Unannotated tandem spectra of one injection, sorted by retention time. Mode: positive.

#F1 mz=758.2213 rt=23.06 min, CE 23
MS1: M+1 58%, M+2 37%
#MZ|Relative
149.0450|14
167.0558|11
202.0780|30
221.0847|19
225.0433|8
228.9665|7
238.8240|6
239.0949|18
281.0510|40
295.1030|9
299.0614|100
341.0195|12
355.0701|47
359.0280|30
397.4037|5
415.0367|40
429.0885|66
491.5482|5
503.1068|44
604.8018|6
753.0964|6

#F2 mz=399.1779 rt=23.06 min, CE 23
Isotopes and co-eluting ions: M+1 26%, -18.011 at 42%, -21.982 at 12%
#MZ|Relative
202.0777|11
204.1452|2
367.9830|2
378.4611|2
399.1775|100

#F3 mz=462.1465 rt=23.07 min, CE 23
#MZ|Relative
74.9548|17
83.9471|17
125.8364|15
132.0569|15
202.0775|100
283.0114|17
375.8445|16

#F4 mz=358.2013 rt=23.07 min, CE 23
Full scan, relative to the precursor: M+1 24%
#MZ|Relative
51.9426|77
134.9669|74
178.7956|100
228.9637|89

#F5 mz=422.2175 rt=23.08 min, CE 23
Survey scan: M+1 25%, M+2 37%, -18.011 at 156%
#MZ|Relative
200.0801|42
202.0895|100
238.8332|45
295.0837|42

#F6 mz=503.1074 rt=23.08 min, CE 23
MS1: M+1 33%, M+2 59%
#MZ|Relative
56.9802|25
64.9074|24
149.0453|44
167.0554|26
247.7185|24
249.1032|24
281.0524|24
299.0620|100
415.0372|51

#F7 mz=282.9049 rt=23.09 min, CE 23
#MZ|Relative
77.9096|46
202.0894|100

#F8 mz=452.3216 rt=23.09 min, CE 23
#MZ|Relative
60.3548|96
65.8441|86
78.2748|86
84.3067|100
94.5323|92
124.3098|90
151.7455|96
177.0803|85
303.7037|88

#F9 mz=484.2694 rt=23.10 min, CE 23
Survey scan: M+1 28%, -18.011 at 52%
#MZ|Relative
252.7995|26
288.9343|27
330.6920|28
484.2751|100

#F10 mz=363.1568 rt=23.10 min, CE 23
#MZ|Relative
77.9819|22
88.9782|24
173.0347|23
191.0340|23
207.7657|25
219.9305|24
228.9601|36
228.9715|43
233.0552|22
363.1571|100

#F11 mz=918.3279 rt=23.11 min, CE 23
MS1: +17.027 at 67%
#MZ|Relative
168.0694|93
237.7498|94
452.0391|85
618.5327|98
687.3430|100

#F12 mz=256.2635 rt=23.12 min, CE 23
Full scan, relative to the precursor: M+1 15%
#MZ|Relative
228.9668|1
256.2634|100

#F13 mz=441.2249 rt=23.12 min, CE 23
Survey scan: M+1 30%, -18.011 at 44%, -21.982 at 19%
#MZ|Relative
72.0053|3
219.8836|3
228.9675|9
441.2244|100

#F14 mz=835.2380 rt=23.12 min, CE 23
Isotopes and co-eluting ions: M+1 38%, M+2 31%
#MZ|Relative
127.1620|59
150.1227|54
220.9718|61
355.0703|84
356.0706|100
561.7601|78
749.0348|71
782.2229|75

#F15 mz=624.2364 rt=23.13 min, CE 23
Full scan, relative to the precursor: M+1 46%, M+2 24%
#MZ|Relative
81.9193|66
127.9716|66
186.1567|68
192.1994|66
228.9659|100
253.7555|64
367.0553|76
375.7626|74
447.0046|73
453.4323|81
468.3625|75
487.1883|74
507.1949|66

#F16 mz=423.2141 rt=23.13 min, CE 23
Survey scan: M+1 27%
#MZ|Relative
52.8930|5
197.1932|6
202.0896|9
228.9660|24
401.9521|5
423.2137|100

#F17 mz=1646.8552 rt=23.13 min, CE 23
#MZ|Relative
195.3597|60
202.0894|100
212.9760|59
594.9467|57
661.6765|57
755.5594|59
1292.3964|56
1360.1351|61
1386.2588|61
1554.5222|69

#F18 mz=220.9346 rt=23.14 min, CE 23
#MZ|Relative
57.9992|25
90.9768|100
91.0154|25
106.1066|23
193.1224|38

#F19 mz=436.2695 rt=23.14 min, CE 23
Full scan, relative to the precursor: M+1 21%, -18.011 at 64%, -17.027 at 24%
#MZ|Relative
54.9544|94
56.0539|89
63.9844|100
223.7874|90
254.8487|87
264.7769|100
309.1352|95

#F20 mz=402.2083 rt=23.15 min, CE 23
#MZ|Relative
77.9431|100
85.1189|99
102.8488|87
142.9928|91
158.8167|95

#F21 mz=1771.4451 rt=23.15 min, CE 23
#MZ|Relative
230.2743|78
245.6820|80
263.1100|100
823.2770|92
983.8062|94
1145.9095|87

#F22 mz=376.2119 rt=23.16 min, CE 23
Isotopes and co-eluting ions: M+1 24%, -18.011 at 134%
#MZ|Relative
130.8722|42
145.0013|41
184.9982|45
202.0894|100
228.9686|86
238.2672|42
376.2129|47

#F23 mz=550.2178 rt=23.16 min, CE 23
#MZ|Relative
82.9054|45
85.9054|41
137.0674|35
201.0848|42
228.9633|100
268.7926|36
489.2981|35

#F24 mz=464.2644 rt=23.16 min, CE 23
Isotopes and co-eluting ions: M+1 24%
#MZ|Relative
62.0135|76
109.1342|100
146.0672|84
230.1064|80
237.9874|82
239.0798|96
381.7053|99

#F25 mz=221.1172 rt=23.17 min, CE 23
#MZ|Relative
54.6568|6
61.3060|5
63.7239|5
66.7787|6
82.4909|6
87.6588|6
90.9767|35
92.2455|6
117.6299|6
221.1172|100

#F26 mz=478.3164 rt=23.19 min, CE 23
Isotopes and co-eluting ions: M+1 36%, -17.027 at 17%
#MZ|Relative
77.9575|24
135.1697|21
228.9655|100
283.8892|25

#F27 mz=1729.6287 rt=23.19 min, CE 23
#MZ|Relative
228.9611|89
328.0670|81
537.6556|95
923.1566|82
1054.8428|100
1066.0337|100
1102.3829|81
1435.3616|91
1693.7723|84

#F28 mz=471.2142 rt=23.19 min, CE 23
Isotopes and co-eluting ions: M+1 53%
#MZ|Relative
134.8867|20
202.0893|29
369.3241|18
396.7476|16
471.2136|100

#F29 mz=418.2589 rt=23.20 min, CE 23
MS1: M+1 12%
#MZ|Relative
60.0365|57
112.9431|57
141.1340|67
228.9706|100

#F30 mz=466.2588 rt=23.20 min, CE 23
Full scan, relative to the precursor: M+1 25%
#MZ|Relative
53.4065|89
68.7470|100
70.5265|92
82.4420|81
90.7461|81
98.4087|85
105.8244|89
110.5666|81
121.0557|94
149.5604|95
255.3921|82
279.4820|88

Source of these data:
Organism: Homo sapiens
Acquired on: Thermo Orbitrap Exploris 240
Material: cultured fibroblast cells
Time: 48 hours post infection
Treatment: HCMV infection (TB40/E-GFP)
Strain: HFF-hTERT fibroblasts
This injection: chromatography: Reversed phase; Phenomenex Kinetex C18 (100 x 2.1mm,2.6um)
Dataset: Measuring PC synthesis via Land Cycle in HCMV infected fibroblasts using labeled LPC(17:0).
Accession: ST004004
